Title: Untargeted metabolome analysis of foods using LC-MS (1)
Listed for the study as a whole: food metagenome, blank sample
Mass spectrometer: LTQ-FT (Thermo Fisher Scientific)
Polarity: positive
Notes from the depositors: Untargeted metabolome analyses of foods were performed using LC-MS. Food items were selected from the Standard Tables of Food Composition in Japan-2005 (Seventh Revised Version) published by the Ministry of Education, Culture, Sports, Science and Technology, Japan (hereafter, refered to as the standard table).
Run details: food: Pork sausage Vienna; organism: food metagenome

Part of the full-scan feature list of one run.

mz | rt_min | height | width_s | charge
1162.655 | 53.34 | 2.7e4 | 19 | 1
1235.508 | 53.34 | 2.4e4 | 34 | 1
1317.872 | 53.34 | 2.1e4 | 34 | -
1235.254 | 53.34 | 1.8e4 | 19 | 2
1040.690 | 53.34 | 1.8e4 | 23 | 1
1098.375 | 53.34 | 1.8e4 | 12 | -
1162.593 | 53.34 | 1.7e4 | 19 | -
1040.266 | 53.34 | 1.5e4 | 11 | -
1235.191 | 53.34 | 1.5e4 | 17 | -
1163.127 | 53.38 | 3.1e4 | 17 | -
988.656 | 53.38 | 2.5e4 | 15 | -
1040.374 | 53.38 | 2.0e4 | 28 | -
1098.618 | 53.38 | 1.9e4 | 35 | -
988.405 | 53.38 | 1.6e4 | 20 | -
1163.244 | 53.38 | 1.5e4 | 23 | -
988.505 | 53.41 | 3.2e4 | 15 | -
1040.586 | 53.41 | 2.7e4 | 28 | 1
1040.532 | 53.41 | 2.4e4 | 30 | 1
988.606 | 53.41 | 2.4e4 | 15 | 1
1098.319 | 53.41 | 2.2e4 | 15 | -
1317.742 | 53.41 | 1.7e4 | 34 | -
1236.693 | 53.41 | 1.6e4 | 23 | -
1098.342 | 53.45 | 4.0e4 | 9 | -
1098.174 | 53.45 | 2.8e4 | 21 | 2
1235.318 | 53.45 | 2.1e4 | 19 | 2
1040.793 | 53.45 | 1.9e4 | 21 | -
1040.637 | 53.49 | 3.6e4 | 21 | -
1235.631 | 53.49 | 2.4e4 | 32 | -
1040.480 | 53.49 | 2.3e4 | 28 | -
1098.118 | 53.49 | 1.7e4 | 37 | 3
1098.062 | 53.49 | 1.6e4 | 22 | -
1235.569 | 53.52 | 2.5e4 | 24 | -
988.556 | 53.52 | 1.9e4 | 20 | -
1163.185 | 53.52 | 1.9e4 | 41 | -
1162.947 | 53.56 | 3.7e4 | 32 | -
1317.673 | 53.56 | 2.3e4 | 28 | -
785.282 | 53.60 | 5.8e4 | 15 | 1
1098.508 | 53.64 | 2.2e4 | 41 | -
933.778 | 53.75 | 2.6e4 | 23 | -
933.276 | 53.78 | 5.9e4 | 26 | 1
